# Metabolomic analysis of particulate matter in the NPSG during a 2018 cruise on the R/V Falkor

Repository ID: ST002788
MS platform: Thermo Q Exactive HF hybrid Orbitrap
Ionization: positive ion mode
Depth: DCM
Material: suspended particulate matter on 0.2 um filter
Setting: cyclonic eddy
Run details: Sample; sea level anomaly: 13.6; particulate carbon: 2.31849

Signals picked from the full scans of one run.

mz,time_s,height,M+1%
106.087,469,3.1e5,-
61.040,471,9.8e5,-
132.102,476,3.9e7,7
250.988,476,9.3e6,2
166.086,476,9.3e5,-
268.015,477,6.8e5,-
265.004,477,6.8e5,-
160.097,484,1.4e6,8
137.043,496,3.1e6,6
182.060,496,4.1e5,-
179.074,497,1.1e6,10
162.113,498,5.5e6,8
135.047,498,6.6e7,6
136.047,498,5.2e5,-
757.017,498,5.1e5,-
755.020,498,4.1e5,-
193.090,499,1.6e6,9
131.070,499,5.8e5,-
759.014,499,3.8e5,-
83.061,501,2.3e6,5
129.066,502,1.5e7,6
236.149,503,1.8e6,10
146.118,508,3.9e6,7
236.149,521,4.3e6,11
212.095,525,3.7e6,-
195.077,525,1.4e6,10
159.076,529,1.0e6,6
134.081,532,5.8e5,6
145.061,534,4.9e5,-
90.056,539,4.1e5,-
148.106,541,2.6e6,10
176.128,542,2.0e6,9
165.133,543,4.9e5,-
74.097,545,8.1e6,5
135.048,545,6.7e5,-
448.051,548,1.3e6,-
192.123,548,5.5e5,11
336.053,549,1.7e6,-
393.050,549,9.0e5,-
283.050,549,5.9e5,-
287.044,549,5.7e5,-
450.048,549,5.0e5,-
116.119,549,3.9e5,-
389.056,550,4.0e5,-
660.064,551,4.3e5,-
252.144,552,4.3e6,11
338.050,553,3.6e6,-
446.054,553,2.3e6,17
391.053,553,9.1e5,-
269.125,553,6.5e5,10
395.048,553,5.1e5,-
418.553,553,3.8e5,-
186.160,553,3.8e5,-
104.107,554,5.1e7,6
713.067,554,1.3e7,15
711.070,554,1.1e7,18
717.061,554,5.7e6,9
709.073,554,5.2e6,16
340.047,554,2.9e6,-
444.057,554,1.9e6,20
552.060,554,1.6e6,-
179.041,554,1.4e6,-
177.044,554,1.4e6,-
553.059,554,1.4e6,-
499.057,554,1.3e6,-
554.057,554,1.3e6,53
716.062,554,1.2e6,-
342.044,554,1.2e6,-
707.076,554,1.2e6,11
551.062,554,1.1e6,-
285.047,554,9.3e5,-
501.054,554,9.2e5,-
721.055,554,7.2e5,7
442.060,554,6.5e5,-
550.063,554,6.0e5,-
607.060,554,5.0e5,46
181.038,554,4.8e5,-
605.063,554,4.7e5,-
101.108,554,4.6e5,-
874.074,554,4.5e5,73
873.075,554,4.4e5,-
339.048,554,3.7e5,-
658.067,554,3.6e5,-
872.077,554,3.3e5,-
116.107,554,3.2e5,-
121.068,555,1.0e6,-
497.060,555,1.0e6,-
127.087,555,4.4e5,-
606.062,555,3.6e5,-
419.552,555,3.4e5,-
164.128,555,3.3e5,-
115.087,556,1.1e6,-
103.087,556,8.2e5,-
152.983,556,7.6e5,14
503.051,556,4.7e5,-
130.098,556,4.5e5,-
495.063,556,3.7e5,-
73.077,556,3.4e5,-
94.046,557,1.7e6,-
156.984,557,6.3e5,-
170.994,557,3.9e5,-
60.065,558,1.3e6,-
117.114,558,7.2e5,-
198.011,558,5.7e5,8
153.090,558,5.2e5,-
60.058,558,3.9e5,-
194.010,559,1.3e6,-
154.980,559,6.0e5,-
172.991,559,3.1e5,11
252.144,568,2.5e6,10
179.074,573,2.3e6,8
196.007,576,1.1e6,-
132.077,577,5.1e6,5
258.110,578,4.7e6,9
212.095,581,2.1e6,8
176.092,581,1.4e6,7
159.017,582,3.4e5,12
182.033,583,1.9e6,12
141.006,584,1.1e6,12
93.074,585,9.4e5,-
90.056,585,6.5e5,-
190.107,585,4.2e5,-
193.053,586,1.8e6,7
111.069,586,5.5e5,-
206.102,586,4.0e5,-
157.074,587,1.5e6,-
139.018,587,1.0e6,-
156.077,587,5.0e5,-
126.022,590,2.1e6,2
164.067,591,4.3e6,11
209.048,591,2.2e6,-
275.071,591,1.2e6,8
146.092,591,4.0e5,-
124.087,591,3.2e5,-
303.119,591,3.0e5,-
120.066,592,3.7e5,-
152.071,592,5.5e5,-
62.061,593,6.2e6,-
124.044,596,4.3e5,-
138.091,597,2.4e6,-
130.050,600,3.2e6,5
153.091,600,3.1e5,-
147.076,601,5.4e6,5
123.081,601,1.6e6,-
312.041,601,1.3e6,-
84.045,601,7.6e5,6
137.096,601,3.4e5,-
183.102,602,4.3e5,-
168.066,602,3.1e5,-
204.123,603,3.2e5,-
377.146,605,1.4e6,-
372.190,605,1.3e6,-
97.065,605,9.1e5,-
111.081,605,7.2e5,9
118.065,605,5.1e5,-
171.113,605,4.5e5,-
115.076,605,4.1e5,-
90.056,614,1.2e6,-
104.071,618,1.7e6,4
124.041,618,1.3e6,-
109.102,619,3.8e5,-
86.061,619,3.0e5,-
118.061,623,5.3e5,-
100.076,624,4.6e5,-
180.062,630,5.0e5,10
76.040,630,1.6e6,3
353.056,635,1.0e6,11
139.075,639,3.7e5,-
296.046,644,1.6e6,-
123.041,649,9.9e6,-
148.060,653,8.1e6,6
130.050,653,1.7e6,6
102.055,653,4.0e5,-
84.045,654,1.3e6,5
377.146,657,7.0e5,-
82.014,658,7.0e5,-
372.191,661,1.0e6,-
169.086,661,8.6e5,11
95.086,661,5.1e5,9
109.065,662,4.2e5,-
99.045,662,3.1e5,-
134.045,666,4.9e5,-
184.073,672,6.3e5,-
198.040,672,5.1e5,-
121.101,679,3.4e5,-
353.936,680,7.5e5,5
181.031,681,5.5e5,-
141.051,714,1.9e6,-
125.038,715,1.4e6,-
62.061,726,4.5e6,-
114.092,733,3.5e5,-
122.007,739,3.4e5,-
139.018,750,1.2e6,-
312.041,750,9.7e5,-
97.992,759,1.1e6,-
100.025,759,6.0e5,-
202.997,779,2.3e6,-
221.008,779,8.1e5,-
278.961,779,3.7e5,-
317.991,782,7.6e5,17
